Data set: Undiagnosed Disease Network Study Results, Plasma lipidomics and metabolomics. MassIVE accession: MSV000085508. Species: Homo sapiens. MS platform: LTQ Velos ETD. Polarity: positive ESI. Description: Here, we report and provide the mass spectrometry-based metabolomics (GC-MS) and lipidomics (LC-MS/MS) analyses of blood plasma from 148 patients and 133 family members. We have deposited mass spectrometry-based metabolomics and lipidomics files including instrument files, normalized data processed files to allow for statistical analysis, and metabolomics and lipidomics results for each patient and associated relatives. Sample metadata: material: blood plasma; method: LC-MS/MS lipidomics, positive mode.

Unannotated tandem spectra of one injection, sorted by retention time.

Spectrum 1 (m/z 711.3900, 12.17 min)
309.2071 | 21 / 351.1091 | 23 / 353.0475 | 20 / 367.1860 | 20 / 385.1115 | 20 / 395.2697 | 19 / 409.1189 | 17 / 425.2634 | 17 / 467.2987 | 21 / 481.3151 | 18 / 523.2523 | 23 / 525.2300 | 19 / 581.2527 | 61 / 582.8741 | 17 / 597.4520 | 20 / 623.5002 | 18 / 637.2961 | 35 / 651.4799 | 56 / 653.3235 | 57 / 676.5491 | 21 / 693.4844 | 100 / 694.4755 | 28

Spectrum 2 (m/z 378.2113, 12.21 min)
99.0293 | 75 / 101.0660 | 28 / 111.1189 | 28 / 113.0678 | 48 / 115.1118 | 63 / 121.0828 | 11 / 123.0950 | 37 / 131.0877 | 14 / 139.1028 | 12 / 141.0319 | 49 / 151.1833 | 11 / 155.1611 | 16 / 157.0184 | 63 / 159.0728 | 11 / 171.0340 | 12 / 248.1908 | 48 / 301.0797 | 10 / 318.1620 | 29 / 320.3297 | 11 / 343.1948 | 17 / 360.1420 | 100 / 361.1224 | 98

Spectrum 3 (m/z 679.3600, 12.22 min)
262.1771 | 19 / 379.1135 | 13 / 405.1586 | 13 / 407.3563 | 18 / 419.3543 | 14 / 435.3364 | 14 / 491.2715 | 16 / 500.5391 | 35 / 507.2535 | 15 / 549.3779 | 51 / 591.3449 | 24 / 603.3795 | 13 / 605.3271 | 14 / 619.3415 | 51 / 620.6470 | 13 / 621.3207 | 66 / 633.4420 | 14 / 635.2369 | 15 / 643.3777 | 21 / 644.4192 | 13 / 661.4702 | 100 / 662.5264 | 81

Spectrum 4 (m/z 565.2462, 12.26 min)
159.0843 | 1 / 215.1256 | 4 / 241.1640 | 4 / 243.2050 | 1 / 271.1922 | 11 / 279.1086 | 6 / 335.1513 | 16 / 453.1281 | 6 / 509.1833 | 100 / 509.8915 | 3 / 547.4067 | 2

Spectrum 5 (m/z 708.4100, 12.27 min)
283.2279 | 9 / 297.3085 | 12 / 405.3199 | 11 / 533.4379 | 9 / 535.4516 | 10 / 536.3389 | 10 / 578.6348 | 25 / 592.6296 | 11 / 619.3988 | 10 / 620.5087 | 11 / 621.4159 | 85 / 632.4232 | 12 / 634.5899 | 10 / 647.9816 | 16 / 648.6954 | 18 / 649.8232 | 16 / 650.4828 | 30 / 664.0129 | 20 / 672.6539 | 17 / 673.5526 | 27 / 690.4863 | 100 / 691.5040 | 30

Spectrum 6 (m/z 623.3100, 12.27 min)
147.1166 | 11 / 148.1199 | 6 / 189.1634 | 4 / 190.1668 | 3 / 223.0515 | 3 / 239.0464 | 4 / 244.9968 | 11 / 246.0009 | 2 / 279.1140 | 2 / 295.1088 | 5 / 296.1125 | 4 / 321.0278 | 5 / 322.0318 | 3 / 352.1746 | 2 / 377.0904 | 10 / 378.0940 | 9 / 433.1531 | 55 / 434.1564 | 81 / 435.1588 | 15 / 510.1870 | 3 / 566.2497 | 3 / 623.3152 | 100

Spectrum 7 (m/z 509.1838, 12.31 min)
223.0577 | 12 / 241.0600 | 1 / 279.1153 | 8 / 297.1570 | 2 / 397.0747 | 4 / 453.1445 | 100 / 460.0779 | 1

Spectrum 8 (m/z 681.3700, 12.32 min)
262.3175 | 27 / 351.3319 | 10 / 435.2661 | 8 / 437.2465 | 12 / 465.3302 | 8 / 479.3173 | 10 / 493.3498 | 13 / 500.5290 | 39 / 509.2146 | 9 / 535.3021 | 9 / 551.3080 | 40 / 593.4457 | 19 / 605.4828 | 12 / 621.4290 | 56 / 622.3754 | 100 / 623.4751 | 16 / 639.4380 | 9 / 662.6047 | 12 / 663.4523 | 39 / 664.5574 | 11 / 672.1437 | 13 / 672.9948 | 22

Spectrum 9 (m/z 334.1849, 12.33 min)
99.0722 | 23 / 101.0818 | 26 / 111.0050 | 12 / 113.1037 | 14 / 115.1189 | 22 / 131.0545 | 8 / 149.0569 | 16 / 155.1249 | 10 / 157.1255 | 19 / 167.1226 | 16 / 168.9979 | 24 / 171.1837 | 15 / 183.2186 | 9 / 187.1452 | 7 / 215.1908 | 11 / 246.2178 | 7 / 257.1626 | 8 / 267.1658 | 7 / 299.1657 | 17 / 306.2159 | 9 / 316.1981 | 58 / 317.1627 | 100

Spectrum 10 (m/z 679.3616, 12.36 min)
243.2951 | 19 / 351.4034 | 22 / 363.3752 | 28 / 381.3322 | 22 / 421.2595 | 19 / 423.3152 | 23 / 479.4608 | 28 / 491.3698 | 17 / 505.3318 | 20 / 517.5185 | 18 / 533.2983 | 24 / 535.7421 | 41 / 547.6168 | 21 / 549.3148 | 45 / 565.3398 | 21 / 591.2191 | 29 / 605.2012 | 18 / 619.5699 | 23 / 637.4165 | 19 / 644.6439 | 26 / 661.5858 | 100 / 662.5541 | 94

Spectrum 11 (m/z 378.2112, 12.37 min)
85.1058 | 12 / 95.1140 | 15 / 97.0574 | 61 / 99.0031 | 52 / 101.0152 | 30 / 109.1169 | 18 / 113.0521 | 39 / 115.0954 | 73 / 123.1567 | 28 / 137.1416 | 16 / 141.0216 | 40 / 155.1913 | 15 / 157.0628 | 45 / 159.0961 | 12 / 165.1816 | 14 / 171.1108 | 15 / 248.1290 | 39 / 318.3274 | 26 / 320.2687 | 13 / 343.2021 | 22 / 360.2644 | 97 / 361.2332 | 100

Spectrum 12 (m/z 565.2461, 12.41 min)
215.1709 | 3 / 241.1842 | 5 / 243.1543 | 2 / 271.2769 | 12 / 279.1151 | 4 / 321.2187 | 1 / 335.1581 | 20 / 427.4935 | 1 / 433.3572 | 1 / 435.3385 | 2 / 451.3023 | 1 / 453.0649 | 6 / 477.0221 | 1 / 503.4663 | 1 / 505.4327 | 5 / 507.3488 | 3 / 509.2238 | 100 / 510.0197 | 2 / 521.2531 | 1 / 546.4105 | 3 / 547.4145 | 19 / 548.3754 | 7

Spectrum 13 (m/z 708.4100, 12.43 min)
388.9620 | 11 / 459.3547 | 11 / 478.3446 | 11 / 535.2274 | 13 / 577.4487 | 17 / 578.4584 | 29 / 620.3260 | 12 / 621.4779 | 17 / 634.4980 | 12 / 645.4830 | 10 / 647.5745 | 16 / 648.4770 | 29 / 649.3058 | 13 / 650.2766 | 40 / 651.2894 | 10 / 662.4520 | 11 / 663.4575 | 13 / 664.3503 | 11 / 672.7953 | 16 / 673.5244 | 26 / 690.3597 | 66 / 691.4297 | 100

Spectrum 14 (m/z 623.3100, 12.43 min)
147.1165 | 9 / 148.1199 | 5 / 184.0726 | 7 / 189.1636 | 3 / 223.0507 | 4 / 239.0458 | 3 / 244.9966 | 11 / 246.0009 | 3 / 272.2093 | 5 / 279.1158 | 4 / 295.1098 | 3 / 296.1120 | 3 / 321.0272 | 5 / 322.0299 | 3 / 377.0891 | 7 / 378.0948 | 9 / 433.1529 | 49 / 434.1563 | 75 / 435.1590 | 16 / 510.1889 | 4 / 511.1929 | 4 / 623.3152 | 100

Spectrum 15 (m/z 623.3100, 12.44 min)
184.0570 | 8 / 241.2299 | 5 / 242.1805 | 5 / 243.2420 | 4 / 271.1531 | 6 / 272.1503 | 9 / 273.1657 | 6 / 335.1617 | 7 / 336.2427 | 9 / 337.2146 | 8 / 433.3899 | 4 / 434.1673 | 5 / 493.2343 | 5 / 509.2645 | 5 / 510.1757 | 17 / 511.1893 | 25 / 563.2987 | 8 / 565.3635 | 8 / 566.3587 | 36 / 567.2559 | 100 / 604.6459 | 4 / 605.4097 | 12

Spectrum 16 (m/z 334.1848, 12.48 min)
97.0550 | 21 / 99.1310 | 15 / 101.0981 | 23 / 109.1500 | 12 / 111.1399 | 6 / 113.1172 | 27 / 123.1408 | 17 / 125.1150 | 9 / 139.0795 | 8 / 149.1133 | 10 / 157.1627 | 16 / 167.2075 | 10 / 169.1832 | 24 / 171.2003 | 17 / 183.2097 | 6 / 204.1512 | 14 / 215.2280 | 13 / 271.2920 | 9 / 274.1722 | 15 / 299.2757 | 17 / 316.3143 | 70 / 317.1916 | 100

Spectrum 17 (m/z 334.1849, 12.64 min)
97.1017 | 27 / 99.0816 | 11 / 101.1392 | 26 / 109.1246 | 21 / 115.1080 | 20 / 131.0725 | 11 / 149.0995 | 17 / 157.0620 | 20 / 165.1519 | 6 / 167.1361 | 18 / 169.1561 | 20 / 171.1685 | 28 / 204.1469 | 8 / 215.2444 | 21 / 274.2455 | 17 / 275.1651 | 6 / 288.9698 | 7 / 292.1185 | 8 / 299.2168 | 20 / 306.3503 | 9 / 316.2397 | 75 / 317.1641 | 100

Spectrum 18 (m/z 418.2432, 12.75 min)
195.1165 | 7 / 235.1949 | 5 / 265.2066 | 6 / 275.1613 | 27 / 279.2450 | 6 / 289.2617 | 6 / 293.1220 | 18 / 305.2161 | 5 / 319.2397 | 6 / 331.3508 | 7 / 345.2438 | 9 / 359.3585 | 14 / 361.1913 | 17 / 363.2256 | 26 / 373.3685 | 10 / 375.1127 | 15 / 383.3033 | 11 / 384.2707 | 7 / 391.3620 | 5 / 400.3958 | 8 / 401.3724 | 100 / 402.2561 | 31

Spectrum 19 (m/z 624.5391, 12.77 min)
133.0574 | 5 / 141.1837 | 2 / 177.1054 | 5 / 221.1159 | 6 / 229.1556 | 2 / 239.1893 | 3 / 265.1395 | 3 / 273.2427 | 9 / 283.2430 | 4 / 309.2223 | 3 / 327.1953 | 52 / 327.8728 | 2 / 343.3137 | 1 / 379.2945 | 1 / 423.4607 | 3 / 467.3549 | 100 / 494.3788 | 1 / 566.3903 | 2 / 589.4977 | 2 / 606.3781 | 6 / 607.5145 | 25 / 615.7432 | 1

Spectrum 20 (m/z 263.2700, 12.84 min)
123.1334 | 2 / 132.0917 | 100 / 146.1458 | 2 / 149.1550 | 1 / 165.1080 | 1 / 189.0910 | 2 / 203.0705 | 2 / 205.1525 | 2 / 217.1369 | 3 / 221.1512 | 1 / 227.1805 | 2 / 235.1601 | 1 / 245.1874 | 26 / 246.1316 | 2

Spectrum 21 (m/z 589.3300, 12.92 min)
255.1644 | 5 / 273.2188 | 5 / 345.2524 | 6 / 385.2250 | 6 / 399.0535 | 12 / 401.2089 | 6 / 403.1831 | 7 / 457.3527 | 6 / 459.3807 | 24 / 489.2793 | 7 / 501.3514 | 12 / 513.3258 | 8 / 515.3358 | 6 / 527.3039 | 5 / 529.3425 | 16 / 531.4344 | 16 / 545.5236 | 6 / 553.4796 | 9 / 554.3444 | 10 / 557.4780 | 7 / 571.4103 | 100 / 572.3612 | 27

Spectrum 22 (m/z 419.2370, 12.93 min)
113.1000 | 6 / 123.1270 | 8 / 127.0851 | 58 / 149.1591 | 8 / 265.3176 | 7 / 275.0505 | 72 / 289.1355 | 6 / 291.1623 | 7 / 293.1714 | 44 / 305.1560 | 9 / 331.2750 | 11 / 342.2997 | 7 / 359.2052 | 18 / 361.0306 | 22 / 363.1408 | 31 / 373.2201 | 6 / 375.1643 | 9 / 377.2464 | 10 / 383.2908 | 13 / 384.2198 | 7 / 401.3218 | 100 / 402.2427 | 34

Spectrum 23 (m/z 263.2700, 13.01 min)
123.1027 | 2 / 132.1139 | 100 / 137.1549 | 1 / 146.1287 | 4 / 149.1499 | 1 / 151.1645 | 1 / 175.1705 | 1 / 189.0932 | 1 / 203.1404 | 3 / 205.1438 | 2 / 217.1287 | 3 / 219.1520 | 1 / 221.1750 | 1 / 227.2278 | 2 / 245.1801 | 25 / 246.1729 | 2

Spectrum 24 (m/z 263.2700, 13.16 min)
109.1034 | 1 / 123.0444 | 1 / 132.1094 | 100 / 137.1443 | 1 / 146.1639 | 3 / 149.0751 | 1 / 151.1580 | 1 / 167.1825 | 1 / 189.1922 | 1 / 203.1142 | 2 / 205.0800 | 2 / 217.1446 | 3 / 221.2224 | 1 / 227.1348 | 1 / 235.1321 | 1 / 245.1705 | 26

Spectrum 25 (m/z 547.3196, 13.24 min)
269.1622 | 6 / 341.1460 | 6 / 403.2967 | 6 / 415.2187 | 6 / 417.2119 | 28 / 419.2789 | 6 / 459.3912 | 14 / 470.1618 | 8 / 471.3058 | 7 / 473.3241 | 8 / 485.2099 | 7 / 487.3534 | 21 / 489.2395 | 21 / 501.3683 | 9 / 503.2565 | 12 / 511.3795 | 6 / 512.3330 | 14 / 515.3555 | 9 / 528.5319 | 21 / 529.4047 | 100 / 530.3156 | 58 / 538.7659 | 8

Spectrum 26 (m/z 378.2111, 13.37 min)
97.0148 | 29 / 99.0796 | 45 / 101.1378 | 22 / 111.1230 | 24 / 113.0731 | 37 / 115.0648 | 45 / 131.0524 | 10 / 141.1168 | 24 / 142.1491 | 11 / 151.1961 | 11 / 155.1848 | 11 / 157.1024 | 38 / 191.2110 | 10 / 195.1312 | 12 / 248.2311 | 34 / 318.2360 | 29 / 320.2928 | 16 / 332.3779 | 11 / 342.0178 | 10 / 343.1149 | 16 / 360.3068 | 100 / 361.2791 | 57

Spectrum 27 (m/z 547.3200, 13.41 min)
303.1741 | 5 / 347.0990 | 5 / 357.1162 | 5 / 361.2505 | 5 / 415.2147 | 6 / 417.2348 | 15 / 431.2268 | 5 / 435.4343 | 5 / 444.9202 | 5 / 459.1003 | 16 / 473.3009 | 6 / 483.4305 | 5 / 487.2322 | 17 / 489.2825 | 13 / 501.3515 | 8 / 503.2746 | 14 / 511.4043 | 8 / 512.3769 | 7 / 528.5796 | 17 / 529.4441 | 100 / 530.3677 | 38 / 538.7875 | 6

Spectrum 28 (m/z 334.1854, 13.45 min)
99.0570 | 21 / 101.1400 | 24 / 109.1455 | 14 / 111.1525 | 10 / 113.0569 | 12 / 115.1118 | 23 / 123.1077 | 13 / 149.1979 | 14 / 157.0581 | 11 / 169.1644 | 23 / 171.1344 | 25 / 204.1597 | 10 / 215.1346 | 18 / 257.2069 | 10 / 271.1874 | 15 / 274.1617 | 15 / 275.1939 | 9 / 298.2560 | 13 / 299.1921 | 17 / 306.3557 | 11 / 316.2334 | 57 / 317.1838 | 100

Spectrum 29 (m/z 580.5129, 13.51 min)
133.1596 | 1 / 177.1504 | 2 / 184.0500 | 17 / 273.1700 | 2 / 283.1240 | 17 / 302.2968 | 1 / 407.3227 | 1 / 423.2725 | 36 / 424.0427 | 1 / 450.3047 | 2 / 519.3108 | 1 / 520.2781 | 1 / 521.2210 | 3 / 522.3564 | 1 / 525.2094 | 2 / 544.4623 | 1 / 545.3804 | 3 / 561.6061 | 4 / 562.4355 | 100 / 563.3956 | 18 / 571.3313 | 1 / 572.0641 | 1

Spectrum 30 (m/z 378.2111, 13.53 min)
95.1305 | 7 / 97.1171 | 22 / 99.0816 | 28 / 101.1111 | 16 / 113.0062 | 21 / 115.1542 | 17 / 123.0781 | 13 / 141.1667 | 9 / 142.0254 | 7 / 157.0943 | 25 / 171.0924 | 6 / 231.1531 | 5 / 248.1671 | 17 / 290.2841 | 10 / 311.3282 | 6 / 318.1870 | 13 / 327.0975 | 6 / 342.2044 | 9 / 359.3799 | 7 / 360.3646 | 53 / 361.2064 | 40 / 378.2144 | 100

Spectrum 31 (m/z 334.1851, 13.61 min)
97.1122 | 35 / 101.0854 | 30 / 109.0725 | 18 / 111.0043 | 12 / 113.1405 | 15 / 115.1485 | 26 / 131.0747 | 9 / 141.1851 | 7 / 149.0927 | 18 / 155.1411 | 14 / 157.1918 | 18 / 169.2051 | 35 / 171.1028 | 28 / 203.2040 | 13 / 215.1546 | 12 / 259.2062 | 8 / 271.2850 | 11 / 274.2183 | 15 / 292.0921 | 9 / 299.2218 | 14 / 316.1320 | 58 / 317.1771 | 100

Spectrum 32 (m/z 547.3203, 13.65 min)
303.2168 | 5 / 357.2363 | 6 / 393.0543 | 5 / 415.2949 | 9 / 417.2235 | 23 / 431.3957 | 5 / 447.2634 | 5 / 459.3068 | 11 / 473.3004 | 6 / 485.3502 | 5 / 487.1176 | 24 / 488.2451 | 5 / 489.3679 | 17 / 501.4547 | 7 / 503.3078 | 9 / 511.2850 | 13 / 512.3223 | 13 / 515.4005 | 6 / 528.4445 | 16 / 529.3917 | 100 / 530.3111 | 44 / 538.5527 | 15

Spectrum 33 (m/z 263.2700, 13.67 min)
132.1660 | 100 / 167.1705 | 1 / 187.2136 | 1 / 203.1815 | 2 / 205.2345 | 2 / 217.2004 | 3 / 219.1727 | 1 / 221.2114 | 1 / 227.2305 | 2 / 235.1469 | 1 / 245.2228 | 25

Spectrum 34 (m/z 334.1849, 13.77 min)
95.0586 | 9 / 101.0913 | 48 / 109.1074 | 10 / 111.0812 | 11 / 113.1423 | 23 / 115.1521 | 25 / 123.1377 | 13 / 127.1429 | 8 / 141.1575 | 14 / 149.1129 | 14 / 155.1996 | 8 / 156.9528 | 29 / 167.0901 | 16 / 169.0686 | 37 / 171.1211 | 44 / 215.1867 | 27 / 243.1369 | 7 / 247.2563 | 9 / 274.2655 | 20 / 299.1357 | 13 / 316.1917 | 83 / 317.1955 | 100

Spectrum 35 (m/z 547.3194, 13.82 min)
137.0527 | 6 / 269.1186 | 7 / 343.2049 | 6 / 401.1919 | 6 / 417.2801 | 21 / 459.2226 | 14 / 471.2516 | 6 / 473.2599 | 6 / 475.0646 | 6 / 485.4208 | 7 / 487.2228 | 30 / 489.2745 | 27 / 501.4688 | 9 / 503.4081 | 8 / 511.3037 | 14 / 512.2207 | 15 / 515.2990 | 8 / 528.5535 | 18 / 529.3881 | 100 / 530.3838 | 64 / 536.4514 | 6 / 538.6378 | 9

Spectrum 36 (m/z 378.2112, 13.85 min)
99.0468 | 25 / 101.0877 | 7 / 111.0868 | 16 / 113.0756 | 18 / 115.0802 | 29 / 123.0955 | 13 / 139.0419 | 7 / 141.0984 | 15 / 142.0993 | 6 / 155.0955 | 12 / 157.1098 | 17 / 195.1049 | 5 / 230.9597 | 8 / 248.0860 | 19 / 318.0938 | 21 / 332.3148 | 7 / 333.2838 | 5 / 342.2526 | 6 / 343.1602 | 12 / 360.1818 | 67 / 361.1717 | 39 / 378.2135 | 100

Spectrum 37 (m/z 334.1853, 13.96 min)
97.1295 | 18 / 99.0768 | 17 / 101.0918 | 23 / 113.1358 | 17 / 115.0242 | 14 / 123.1206 | 11 / 155.2030 | 8 / 157.1580 | 19 / 167.0585 | 11 / 169.2154 | 18 / 171.0647 | 14 / 187.2088 | 9 / 204.2207 | 9 / 215.0410 | 20 / 243.1696 | 7 / 272.1717 | 8 / 274.1589 | 14 / 275.1642 | 8 / 288.1817 | 11 / 299.2226 | 9 / 316.2194 | 82 / 317.1548 | 100

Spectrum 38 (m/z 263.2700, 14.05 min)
132.1542 | 100 / 175.1617 | 1 / 203.1351 | 2 / 205.2188 | 2 / 217.2194 | 2 / 221.2289 | 2 / 227.1315 | 1 / 245.1565 | 23

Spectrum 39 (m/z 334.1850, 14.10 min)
97.0679 | 33 / 99.1355 | 27 / 101.1218 | 35 / 111.1190 | 16 / 113.0653 | 19 / 115.1241 | 30 / 123.1354 | 18 / 141.1092 | 11 / 149.1540 | 17 / 157.1325 | 22 / 163.1193 | 7 / 167.1290 | 14 / 169.2077 | 18 / 171.0919 | 19 / 187.1915 | 8 / 193.1448 | 7 / 215.0768 | 13 / 274.2870 | 25 / 290.3128 | 10 / 299.2281 | 19 / 316.2038 | 59 / 317.1243 | 100

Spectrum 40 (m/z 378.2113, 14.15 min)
95.1295 | 17 / 97.0917 | 35 / 99.1060 | 75 / 101.1169 | 19 / 111.1207 | 17 / 113.0310 | 43 / 115.0552 | 41 / 137.1561 | 18 / 139.1127 | 11 / 141.1038 | 22 / 155.1762 | 12 / 157.0946 | 35 / 171.1199 | 11 / 231.1279 | 15 / 248.2372 | 34 / 290.3406 | 14 / 301.2340 | 17 / 318.2346 | 18 / 336.4142 | 12 / 343.2133 | 17 / 360.1846 | 100 / 361.1508 | 87

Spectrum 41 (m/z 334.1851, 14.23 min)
95.0803 | 12 / 99.1289 | 21 / 111.1154 | 12 / 113.0803 | 28 / 115.1262 | 24 / 131.0269 | 8 / 139.0107 | 11 / 141.1199 | 9 / 157.1544 | 18 / 167.1013 | 17 / 169.1613 | 18 / 171.1044 | 32 / 204.1355 | 12 / 215.1636 | 18 / 220.2642 | 8 / 243.2209 | 9 / 257.1569 | 12 / 274.2416 | 14 / 299.1210 | 23 / 306.2358 | 9 / 316.1782 | 66 / 317.2254 | 100

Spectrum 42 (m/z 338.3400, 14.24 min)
111.1238 | 2 / 125.1139 | 3 / 128.1174 | 3 / 135.1071 | 2 / 142.1576 | 2 / 149.1820 | 3 / 156.1389 | 2 / 163.1957 | 3 / 170.2224 | 2 / 177.1855 | 2 / 184.1972 | 3 / 198.2140 | 3 / 205.2513 | 2 / 212.1587 | 4 / 226.2303 | 5 / 233.2661 | 2 / 240.2383 | 6 / 268.2360 | 5 / 282.3215 | 3 / 303.3236 | 45 / 320.3107 | 6 / 321.3755 | 100

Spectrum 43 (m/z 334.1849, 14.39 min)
95.0706 | 11 / 97.0596 | 28 / 101.0751 | 31 / 111.1233 | 13 / 113.1314 | 23 / 115.0993 | 25 / 127.0852 | 5 / 131.1662 | 6 / 149.1801 | 13 / 155.1780 | 9 / 157.0782 | 21 / 167.1805 | 12 / 169.0949 | 20 / 171.1169 | 33 / 203.2322 | 10 / 206.7598 | 5 / 215.1442 | 12 / 274.2526 | 12 / 276.1799 | 9 / 299.1752 | 9 / 316.2136 | 73 / 317.2408 | 100

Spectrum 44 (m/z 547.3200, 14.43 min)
262.2439 | 36 / 263.2138 | 11 / 357.1924 | 9 / 389.1566 | 5 / 417.2863 | 23 / 433.3018 | 9 / 443.2468 | 5 / 459.3462 | 13 / 471.1964 | 7 / 485.5217 | 6 / 487.2565 | 24 / 489.3381 | 14 / 501.3027 | 11 / 503.1544 | 9 / 511.5045 | 11 / 512.2685 | 9 / 515.3556 | 7 / 517.4097 | 6 / 528.6511 | 59 / 529.5273 | 100 / 530.3560 | 45 / 538.6328 | 11

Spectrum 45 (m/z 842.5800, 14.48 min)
237.1802 | 15 / 423.3243 | 15 / 444.1620 | 16 / 456.2039 | 14 / 502.4127 | 20 / 522.3627 | 18 / 524.4536 | 22 / 545.2826 | 15 / 597.4075 | 18 / 602.5490 | 14 / 654.7744 | 16 / 712.6379 | 14 / 782.8044 | 51 / 783.5428 | 100 / 784.4761 | 35 / 793.1974 | 15 / 799.1413 | 24 / 807.4080 | 27 / 811.3115 | 19 / 824.1002 | 35 / 824.8636 | 50 / 825.6858 | 32

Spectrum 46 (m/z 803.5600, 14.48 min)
184.0730 | 27 / 185.0752 | 2 / 203.1426 | 2 / 219.1740 | 100 / 220.1773 | 77 / 221.1805 | 17

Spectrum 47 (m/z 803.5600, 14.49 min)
184.1479 | 2 / 203.1321 | 6 / 204.1911 | 4 / 219.1690 | 100 / 220.1587 | 80 / 221.1676 | 18 / 505.2488 | 2 / 506.3141 | 1 / 560.3521 | 2 / 561.4003 | 4 / 562.2890 | 3 / 617.2722 | 2 / 618.2842 | 2 / 673.5339 | 3 / 674.4753 | 2 / 728.5385 | 1 / 729.5695 | 6 / 730.5280 | 15 / 783.8224 | 3 / 784.9768 | 9 / 785.9808 | 26 / 786.6331 | 58

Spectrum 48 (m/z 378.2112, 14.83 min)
97.1289 | 43 / 99.0961 | 46 / 101.1230 | 23 / 111.0789 | 23 / 113.1359 | 29 / 115.0844 | 36 / 123.0917 | 30 / 139.0871 | 13 / 141.1000 | 34 / 155.1563 | 10 / 157.1602 | 32 / 159.1617 | 12 / 171.1916 | 9 / 231.2485 | 11 / 248.2243 | 26 / 301.3068 | 8 / 318.2468 | 30 / 332.3282 | 11 / 342.3792 | 19 / 343.2367 | 10 / 360.3285 | 100 / 361.2418 | 59

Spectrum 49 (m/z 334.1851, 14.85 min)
97.0768 | 42 / 99.0805 | 23 / 101.1412 | 26 / 113.0829 | 31 / 115.1501 | 22 / 123.0518 | 15 / 125.1142 | 11 / 143.1258 | 10 / 149.1603 | 26 / 153.1488 | 15 / 156.9949 | 38 / 167.0771 | 15 / 169.1405 | 32 / 171.1752 | 41 / 187.1912 | 14 / 215.2700 | 23 / 274.2328 | 28 / 292.2275 | 11 / 299.2747 | 22 / 315.3739 | 11 / 316.2374 | 100 / 317.2032 | 100

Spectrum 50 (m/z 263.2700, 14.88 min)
123.1500 | 2 / 132.1333 | 100 / 151.1729 | 1 / 167.1937 | 2 / 203.1175 | 2 / 205.2160 | 2 / 217.1956 | 2 / 221.1714 | 2 / 227.2055 | 1 / 235.1927 | 1 / 245.1901 | 20 / 246.1109 | 2

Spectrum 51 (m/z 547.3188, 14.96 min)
255.1905 | 5 / 267.1078 | 5 / 303.1015 | 5 / 309.2726 | 5 / 347.3307 | 4 / 361.3075 | 5 / 373.3073 | 5 / 417.3488 | 23 / 433.1227 | 6 / 447.3953 | 5 / 459.4032 | 12 / 471.4358 | 6 / 473.3799 | 7 / 487.4342 | 16 / 489.2106 | 15 / 503.2260 | 7 / 511.5413 | 12 / 512.4431 | 7 / 528.6578 | 25 / 529.4846 | 100 / 530.4092 | 48 / 539.0029 | 8

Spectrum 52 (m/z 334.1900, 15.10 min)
99.0536 | 14 / 109.1494 | 10 / 111.1411 | 12 / 113.1409 | 23 / 115.1293 | 28 / 123.1007 | 15 / 130.9612 | 11 / 149.1099 | 13 / 155.1693 | 13 / 157.0934 | 34 / 167.1404 | 16 / 169.1484 | 24 / 171.1956 | 27 / 204.1784 | 22 / 215.0961 | 15 / 242.9253 | 13 / 274.2000 | 17 / 276.1664 | 9 / 290.2849 | 9 / 299.2574 | 25 / 316.1820 | 94 / 317.1205 | 100

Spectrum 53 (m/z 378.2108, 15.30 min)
99.1386 | 61 / 101.1305 | 27 / 111.0746 | 30 / 115.1163 | 68 / 123.1461 | 30 / 125.0997 | 24 / 135.1380 | 9 / 137.1281 | 14 / 141.0900 | 31 / 142.0823 | 14 / 155.1133 | 14 / 157.0869 | 31 / 169.0507 | 10 / 196.0995 | 8 / 231.1063 | 18 / 248.2328 | 46 / 289.3621 | 12 / 318.2683 | 24 / 336.4088 | 8 / 343.3501 | 25 / 360.3500 | 89 / 361.2867 | 100

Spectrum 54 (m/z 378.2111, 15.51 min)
95.0619 | 13 / 97.1126 | 43 / 99.0672 | 66 / 101.0530 | 27 / 109.1106 | 18 / 111.0392 | 35 / 113.0568 | 28 / 115.0015 | 75 / 123.0880 | 27 / 137.1022 | 13 / 141.0240 | 41 / 157.1011 | 50 / 231.1437 | 15 / 248.1882 | 46 / 318.3069 | 30 / 320.1943 | 17 / 342.2053 | 13 / 343.1324 | 30 / 359.3622 | 14 / 360.3261 | 100 / 361.2823 | 70 / 369.1805 | 17

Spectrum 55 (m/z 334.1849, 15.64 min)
97.0549 | 25 / 99.0635 | 16 / 101.1333 | 32 / 110.8746 | 18 / 115.0489 | 14 / 123.1255 | 8 / 131.1056 | 7 / 139.1779 | 7 / 140.9875 | 9 / 149.1538 | 9 / 155.1150 | 12 / 157.1376 | 14 / 167.1138 | 16 / 169.1157 | 20 / 170.9812 | 29 / 215.1577 | 17 / 259.2589 | 7 / 274.3288 | 15 / 276.1064 | 7 / 299.1694 | 18 / 316.2242 | 46 / 317.1940 | 100

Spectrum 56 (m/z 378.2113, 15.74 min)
99.0751 | 68 / 101.0759 | 34 / 111.1328 | 41 / 115.0640 | 50 / 123.1433 | 36 / 141.1084 | 29 / 157.1837 | 36 / 171.2090 | 16 / 195.2253 | 14 / 231.2385 | 16 / 248.2589 | 41 / 287.2496 | 10 / 290.2340 | 14 / 318.3535 | 16 / 319.2679 | 13 / 320.2782 | 11 / 332.3394 | 11 / 336.3469 | 11 / 342.6644 | 16 / 343.3235 | 15 / 360.2184 | 100 / 361.3104 | 81

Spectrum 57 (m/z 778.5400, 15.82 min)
184.0523 | 100 / 208.0509 | 22 / 524.4704 | 2 / 570.5958 | 7 / 571.6450 | 12 / 592.6263 | 4 / 593.6763 | 6 / 594.5372 | 3 / 648.4958 | 3 / 679.7042 | 5 / 680.6777 | 5 / 690.5745 | 11 / 691.6985 | 14 / 715.4196 | 2 / 717.5113 | 3 / 718.4985 | 16 / 719.5448 | 13 / 720.5404 | 2 / 743.6840 | 2 / 760.0718 | 2 / 760.7983 | 5 / 761.6548 | 5

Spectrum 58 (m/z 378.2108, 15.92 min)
99.0721 | 62 / 101.1183 | 16 / 109.0529 | 16 / 111.1151 | 26 / 112.9928 | 34 / 115.0657 | 53 / 123.0747 | 26 / 131.1189 | 11 / 141.0829 | 29 / 157.0779 | 51 / 171.1121 | 18 / 231.1505 | 11 / 248.1163 | 48 / 290.2118 | 14 / 300.3687 | 12 / 318.1889 | 33 / 319.2169 | 10 / 342.4007 | 11 / 343.2412 | 23 / 359.3340 | 22 / 360.2975 | 100 / 361.2711 | 100

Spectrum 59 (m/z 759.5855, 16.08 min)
123.0406 | 6 / 180.9378 | 4 / 184.0728 | 100 / 185.0766 | 11 / 237.2848 | 5 / 265.0937 | 4 / 281.0479 | 12 / 295.1525 | 5 / 330.0161 | 5 / 342.0112 | 6 / 349.2586 | 5 / 381.7849 | 5 / 415.0332 | 6 / 482.4663 | 5 / 485.3978 | 5 / 488.3114 | 7 / 639.4562 | 6 / 640.4377 | 13 / 682.4665 | 5 / 700.4606 | 9 / 701.2631 | 5 / 707.5330 | 4

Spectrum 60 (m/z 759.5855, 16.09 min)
184.0017 | 10 / 281.1182 | 12 / 282.0089 | 6 / 299.1329 | 7 / 430.0922 | 6 / 503.2961 | 5 / 504.2573 | 10 / 505.2387 | 6 / 513.3488 | 5 / 515.3329 | 6 / 571.2519 | 6 / 618.6572 | 9 / 629.4545 | 17 / 635.5570 | 6 / 671.5493 | 6 / 699.6182 | 12 / 700.5426 | 23 / 701.4893 | 19 / 729.6570 | 19 / 741.6523 | 31 / 742.5521 | 16 / 759.5936 | 100

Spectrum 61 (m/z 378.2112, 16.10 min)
95.0847 | 11 / 99.1114 | 45 / 100.9559 | 26 / 111.0429 | 27 / 113.0551 | 38 / 123.1101 | 23 / 131.0693 | 13 / 137.1551 | 12 / 141.1506 | 43 / 155.0602 | 13 / 157.1344 | 43 / 159.1621 | 12 / 195.1859 | 12 / 231.0613 | 12 / 248.1619 | 27 / 318.2865 | 15 / 320.2684 | 17 / 343.2843 | 12 / 349.3279 | 29 / 359.4353 | 18 / 360.2650 | 100 / 361.1700 | 76

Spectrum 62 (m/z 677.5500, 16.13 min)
104.1062 | 1 / 124.9997 | 3 / 184.0729 | 100 / 185.0765 | 29 / 186.0774 | 12

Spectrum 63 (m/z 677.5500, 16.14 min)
184.0092 | 100 / 185.0388 | 34 / 186.0597 | 13 / 658.6783 | 3 / 659.6019 | 12
